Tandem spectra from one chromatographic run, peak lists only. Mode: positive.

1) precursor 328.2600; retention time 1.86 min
74.0639 999
102.0597 830
120.0696 626
209.8797 275
95.0899 224
93.0749 176
81.0737 142
227.8919 125
84.0480 120
79.0589 119

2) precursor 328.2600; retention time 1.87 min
74.0639 999
102.0595 861
120.0709 765
209.8794 383
95.0893 233
93.0740 217
81.0741 206
227.8919 150
84.0479 146
79.0584 145

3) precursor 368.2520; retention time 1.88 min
91.0589 999
117.0750 848
105.0749 764
131.0886 709
129.0739 693
141.0748 643
155.0908 628
167.0894 568
115.0586 464
130.0743 400

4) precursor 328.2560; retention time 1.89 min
74.0642 999
102.0590 940
209.8808 751
120.0704 696
81.0739 208
227.8905 199
93.0746 196
95.0890 196
84.0488 161
109.1032 135

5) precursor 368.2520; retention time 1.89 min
91.0593 999
105.0747 706
141.0752 608
117.0743 517
128.0670 403
165.0754 371
77.0445 357
129.0756 347
115.0593 307
143.0892 284

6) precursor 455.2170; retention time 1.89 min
105.0763 999
133.0694 358
165.0712 292
190.0780 253
117.0783 238
115.0582 207
439.3333 178
193.0369 170
107.0550 168
128.0500 156

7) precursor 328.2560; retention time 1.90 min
102.0597 999
209.8804 973
74.0638 940
120.0702 569
227.8900 404
79.0586 307
95.0897 216
93.0743 203
91.0591 146
211.8812 145

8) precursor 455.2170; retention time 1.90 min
455.2190 999
133.0705 591
211.0494 408
193.0392 340
105.0758 316
138.1293 243
173.0976 243
135.0243 223
128.0671 198
241.1279 183

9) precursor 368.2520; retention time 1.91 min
91.0580 999
155.0910 740
143.0882 604
131.0907 564
129.0726 494
105.0733 465
141.0754 442
142.0551 375
115.0589 351
181.1078 347

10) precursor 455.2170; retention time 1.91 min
105.0753 999
133.0702 851
455.2150 540
107.0529 409
91.0569 316
137.0747 293
145.0711 241
70.0728 233
242.1711 229
338.2863 216

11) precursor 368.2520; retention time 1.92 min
91.0598 999
167.0923 707
141.0758 635
143.0888 605
179.0941 586
165.0800 543
117.0729 520
130.0783 481
142.0539 477
145.1075 472

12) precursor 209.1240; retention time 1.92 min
107.0540 999
108.0860 228
135.0877 195
122.1006 155
95.0541 142
94.0689 114
123.1088 104
108.0583 99
77.0432 96
95.0763 92

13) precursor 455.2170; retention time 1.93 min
105.0742 999
133.0679 774
455.2151 715
107.0541 339
223.0516 255
135.0132 252
211.0438 205
70.0686 188
135.0861 188
106.0764 178

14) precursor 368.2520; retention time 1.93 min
91.0567 999
131.0880 524
105.0721 511
79.0584 461
155.0916 461
128.0689 354
141.0788 321
103.0575 284
97.0343 264
167.0927 262

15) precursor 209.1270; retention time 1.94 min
94.0701 999
108.0851 895
96.0838 786
107.0544 761
166.1280 734
122.1017 700
95.0756 562
123.1094 356
124.1158 285
80.0523 258

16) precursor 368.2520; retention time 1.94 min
91.0591 999
105.0743 641
131.0925 496
142.0778 403
142.0512 401
93.0726 391
117.0752 380
129.0738 377
181.1088 373
128.0678 353

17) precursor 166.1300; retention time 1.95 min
94.0689 999
108.0855 656
122.1009 384
80.0538 228
93.0624 206
95.0764 159
96.0842 112
109.0909 105
81.0583 105
123.1063 98

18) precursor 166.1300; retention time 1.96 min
94.0697 999
108.0854 625
122.1008 441
80.0543 240
93.0607 223
96.0867 176
95.0763 140
81.0598 81
79.0566 77
77.0405 73

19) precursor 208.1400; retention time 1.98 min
94.0696 999
108.0854 977
166.1288 892
122.1016 803
96.0847 639
95.0767 586
123.1090 567
124.1167 260
148.1172 157
80.0542 155

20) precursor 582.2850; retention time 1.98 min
407.2325 999
198.0447 368
182.1228 162
408.2352 161
129.0747 59
131.0903 59
225.1684 58
91.0564 56
136.1139 56
143.0908 52

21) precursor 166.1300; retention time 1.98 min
94.0697 999
108.0854 823
122.1011 528
80.0543 288
93.0616 235
95.0756 190
79.0570 148
123.1075 118
152.0680 110
81.0617 105

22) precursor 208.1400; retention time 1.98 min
108.0852 999
94.0695 960
166.1291 867
122.1015 760
96.0852 650
123.1085 600
95.0773 503
124.1155 311
80.0534 187
148.1182 170

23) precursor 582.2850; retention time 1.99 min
407.2321 999
198.0432 321
408.2336 181
182.1211 108
105.0759 82
363.2008 68
91.0585 66
143.0920 66
211.1554 58
131.0886 51

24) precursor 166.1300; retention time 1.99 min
94.0693 999
122.1017 809
108.0845 755
93.0610 207
107.0773 158
123.1065 155
164.0666 132
95.0750 125
96.0829 123
152.0683 102

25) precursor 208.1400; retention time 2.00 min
108.0854 999
94.0693 964
122.1017 816
166.1290 755
96.0851 632
95.0769 619
123.1076 511
124.1168 287
80.0538 189
148.1184 168

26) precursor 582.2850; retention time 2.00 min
407.2301 999
198.0444 350
408.2354 257
182.1217 120
363.2044 78
157.1091 64
119.0909 54
136.1169 53
260.1352 49
213.0970 47

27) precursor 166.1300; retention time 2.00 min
94.0691 999
108.0851 807
122.1015 371
80.0538 298
93.0609 290
95.0757 199
79.0586 155
123.1085 150
96.0874 148
115.0588 124

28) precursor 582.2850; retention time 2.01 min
407.2320 999
198.0435 301
408.2377 211
182.1235 165
136.1195 101
363.2017 87
131.0920 71
145.1062 69
251.1488 57
155.0894 56

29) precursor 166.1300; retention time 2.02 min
108.0849 999
122.1025 489
79.0593 475
152.0674 470
80.0560 446
94.0705 431
115.0600 397
163.0581 376
95.0756 324
93.0619 269

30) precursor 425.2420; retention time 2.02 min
425.2429 999
208.9820 306
95.0908 291
123.0768 265
259.0981 255
145.1102 229
204.1114 227
144.0912 220
155.0835 214
105.0782 208
